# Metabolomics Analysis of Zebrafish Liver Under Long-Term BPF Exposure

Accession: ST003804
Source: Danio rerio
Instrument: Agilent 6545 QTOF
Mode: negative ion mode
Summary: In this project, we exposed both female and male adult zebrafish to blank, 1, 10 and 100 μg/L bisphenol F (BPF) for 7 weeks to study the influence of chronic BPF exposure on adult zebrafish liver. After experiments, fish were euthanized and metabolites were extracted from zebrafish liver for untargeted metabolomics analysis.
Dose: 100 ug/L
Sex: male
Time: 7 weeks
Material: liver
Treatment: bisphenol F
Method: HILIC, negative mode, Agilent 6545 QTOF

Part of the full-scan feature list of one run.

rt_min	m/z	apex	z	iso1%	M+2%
0.36	129.0	3.3e2	-	-	-
0.37	196.0	3.7e2	-	-	-
0.41	325.0	3.0e2	-	-	-
0.42	957.0	3.0e2	-	-	-
0.55	246.0	3.5e2	-	-	-
0.67	171.1	3.0e2	-	-	-
0.70	256.2	3.7e2	-	-	-
0.70	154.9	3.2e2	-	-	-
0.70	210.9	3.1e2	-	-	-
0.89	381.2	3.1e2	-	-	-
0.90	483.3	2.8e2	-	-	-
0.92	390.3	3.6e2	-	-	-
0.95	376.2	2.8e2	-	-	-
0.99	740.3	2.5e2	-	-	-
1.00	239.1	3.3e2	-	-	-
1.00	543.3	3.2e2	-	-	-
1.02	538.3	3.6e2	-	-	-
1.07	916.6	3.7e2	-	-	-
1.09	912.6	3.4e2	-	-	-
1.09	889.5	2.7e2	-	-	-
1.20	740.3	3.2e2	-	-	-
1.23	232.0	3.2e2	-	-	-
1.28	85.0	3.4e2	-	-	-
1.32	173.0	3.7e2	-	-	-
1.33	229.1	3.3e2	-	-	-
1.35	147.0	3.5e2	-	-	-
1.35	742.4	3.1e2	-	-	-
1.40	154.9	3.4e2	-	-	-
1.42	485.1	3.1e2	-	-	-
1.43	105.9	3.4e2	-	-	-
1.43	499.2	2.8e2	-	-	-
1.45	195.9	3.1e2	-	-	-
1.47	336.9	3.3e2	-	-	-
1.58	261.0	3.4e2	-	-	-
1.60	284.3	3.6e2	-	-	-
1.60	336.3	2.6e2	-	-	-
1.70	168.0	3.6e2	-	-	-
1.70	117.9	3.5e2	-	-	-
1.70	834.5	3.5e2	-	-	-
1.70	227.1	3.2e2	-	-	-
1.70	819.5	2.5e2	-	-	-
1.76	195.0	3.1e2	-	-	-
1.85	171.1	3.1e2	-	-	-
1.88	129.1	2.5e2	-	-	-
1.91	203.0	3.0e2	-	-	-
2.00	239.1	2.6e2	-	-	-
2.01	336.3	2.6e2	-	-	-
2.01	330.1	2.6e2	-	-	-
2.15	89.0	2.9e2	-	-	-
2.16	339.2	2.9e2	-	-	-
2.18	485.1	2.8e2	-	-	-
2.23	154.9	3.6e2	-	-	-
2.25	256.2	2.7e2	-	-	-
2.30	171.1	3.7e2	-	-	-
2.33	129.1	2.6e2	-	-	-
2.36	85.0	3.4e2	-	-	-
2.38	256.2	3.1e2	-	-	-
2.39	616.2	3.3e2	-	-	-
2.41	468.1	3.1e2	-	-	-
2.41	432.0	3.0e2	-	-	-
2.48	123.9	2.3e2	-	-	-
2.61	71.0	3.4e2	-	-	-
2.63	85.0	3.3e2	-	-	-
2.78	136.0	3.4e2	-	-	-
2.86	266.1	3.0e2	-	-	-
2.86	85.0	2.9e2	-	-	-
2.89	154.9	3.0e2	-	-	-
2.96	256.2	3.0e2	-	-	-
2.98	392.1	3.7e2	-	-	-
3.04	208.9	3.4e2	-	-	-
3.04	85.0	3.2e2	-	-	-
3.06	587.2	3.0e2	-	-	-
3.12	557.1	2.7e2	-	-	-
3.12	284.3	2.4e2	-	-	-
3.19	966.0	3.2e2	-	-	-
3.22	141.0	2.2e2	-	-	-
3.26	160.1	3.5e2	-	-	-
3.26	171.1	3.0e2	-	-	-
3.34	135.0	3.5e2	-	-	-
3.34	528.1	3.2e2	-	-	-
3.39	85.0	2.8e2	-	-	-
3.51	297.2	2.4e2	-	-	-
3.66	560.9	3.7e2	-	-	-
3.66	149.0	3.2e2	-	-	-
3.80	154.9	3.0e2	-	-	-
3.84	194.0	3.4e2	-	-	-
3.85	184.1	2.6e2	-	-	-
3.87	256.1	3.4e2	-	-	-
3.89	85.0	3.2e2	-	-	-
3.89	141.0	3.0e2	-	-	-
3.90	299.0	3.5e2	-	-	-
4.04	134.1	3.1e2	-	-	-
4.10	126.0	3.0e2	-	-	-
4.15	123.9	2.6e2	-	-	-
4.19	87.0	2.4e2	-	-	-
4.20	150.0	2.5e2	-	-	-
4.29	524.7	3.1e2	-	-	-
4.32	501.7	3.6e2	-	-	-
4.35	311.2	2.7e2	-	-	-
4.40	417.0	2.4e2	-	-	-
4.42	301.0	3.6e2	-	-	-
4.50	187.1	3.4e2	-	-	-
4.57	187.5	3.5e2	-	-	-
4.58	101.1	3.0e2	-	-	-
4.60	121.0	3.6e2	-	-	-
4.60	75.0	3.6e2	-	-	-
4.62	157.1	3.4e2	-	-	-
4.65	87.0	2.6e2	-	-	-
4.67	102.1	2.9e2	-	-	-
4.72	202.1	3.6e2	-	-	-
4.75	89.0	2.5e2	-	-	-
4.80	245.1	3.7e2	-	-	-
4.80	248.1	3.1e2	-	-	-
4.82	206.0	3.3e2	-	-	-
4.83	93.0	3.4e2	-	-	-
4.90	75.0	3.4e2	-	-	-
4.90	81.0	2.5e2	-	-	-
5.03	101.1	2.9e2	-	-	-
5.06	71.0	3.6e2	-	-	-
5.08	87.0	3.6e2	-	-	-
5.13	87.0	3.4e2	-	-	-
5.13	227.0	2.8e2	-	-	-
5.15	143.1	3.7e2	-	-	-
5.15	229.1	3.3e2	-	-	-
5.18	273.1	3.0e2	-	-	-
5.25	327.1	3.6e2	-	-	-
5.28	191.1	3.7e2	-	-	-
5.30	252.1	3.1e2	-	-	-
5.30	311.2	3.0e2	-	-	-
5.30	105.9	2.5e2	-	-	-
5.31	354.0	3.3e2	-	-	-
5.36	101.0	3.7e2	-	-	-
5.46	402.0	3.7e2	-	-	-
5.46	87.0	3.0e2	-	-	-
5.50	121.0	3.6e2	-	-	-
5.53	214.1	3.3e2	-	-	-
5.55	455.1	3.3e2	-	-	-
5.56	130.0	3.3e2	-	-	-
5.59	206.0	3.6e2	-	-	-
5.61	201.0	3.7e2	-	-	-
5.66	417.2	2.6e2	-	-	-
5.69	107.0	3.3e2	-	-	-
5.71	173.1	3.1e2	-	-	-
5.73	187.1	2.8e2	-	-	-
5.74	143.1	3.3e2	-	-	-
5.74	325.2	2.7e2	-	-	-
5.76	239.0	3.3e2	-	-	-
5.84	101.1	3.2e2	-	-	-
5.91	85.0	3.2e2	-	-	-
5.98	121.0	3.0e2	-	-	-
5.99	383.1	3.1e2	-	-	-
5.99	157.1	3.0e2	-	-	-
6.18	157.1	2.9e2	-	-	-
6.31	404.1	3.2e2	-	-	-
6.32	165.0	3.4e2	-	-	-
6.32	187.0	3.2e2	-	-	-
6.37	293.2	3.6e2	-	-	-
6.39	101.1	2.7e2	-	-	-
6.44	143.1	3.5e2	-	-	-
6.44	157.1	3.2e2	-	-	-
6.44	101.1	2.8e2	-	-	-
6.52	286.1	3.6e2	-	-	-
6.66	272.1	3.3e2	-	-	-
6.67	328.1	3.1e2	-	-	-
6.71	143.1	3.3e2	-	-	-
6.71	188.1	2.9e2	-	-	-
6.72	261.0	3.2e2	-	-	-
6.82	89.0	3.6e2	-	-	-
6.87	145.0	3.4e2	-	-	-
6.87	221.1	3.2e2	-	-	-
6.89	560.9	3.3e2	-	-	-
6.92	121.0	3.5e2	-	-	-
6.97	87.0	2.8e2	-	-	-
6.97	123.0	2.7e2	-	-	-
7.02	169.1	3.2e2	-	-	-
7.05	237.1	2.5e2	-	-	-
7.09	81.0	3.1e2	-	-	-
7.15	177.0	3.6e2	-	-	-
7.15	129.0	3.1e2	-	-	-
7.17	87.0	2.8e2	-	-	-
7.24	143.1	3.2e2	-	-	-
7.62	81.0	3.2e2	-	-	-
7.68	77.0	3.3e2	-	-	-
7.78	157.1	3.7e2	-	-	-
7.80	143.1	3.1e2	-	-	-
7.92	293.2	2.7e2	-	-	-
7.95	151.0	3.0e2	-	-	-
7.97	81.0	3.3e2	-	-	-
8.02	96.0	3.2e2	-	-	-
8.03	143.9	3.1e2	-	-	-
8.20	742.1	3.3e2	-	-	-
8.23	115.1	3.1e2	-	-	-
8.30	155.0	2.9e2	-	-	-
8.35	560.9	2.7e2	-	-	-
8.40	85.0	2.3e2	-	-	-
8.46	166.1	3.4e2	-	-	-
8.50	163.0	3.7e2	-	-	-
8.50	175.0	3.6e2	-	-	-
8.53	157.1	3.0e2	-	-	-
8.56	147.0	2.8e2	-	-	-
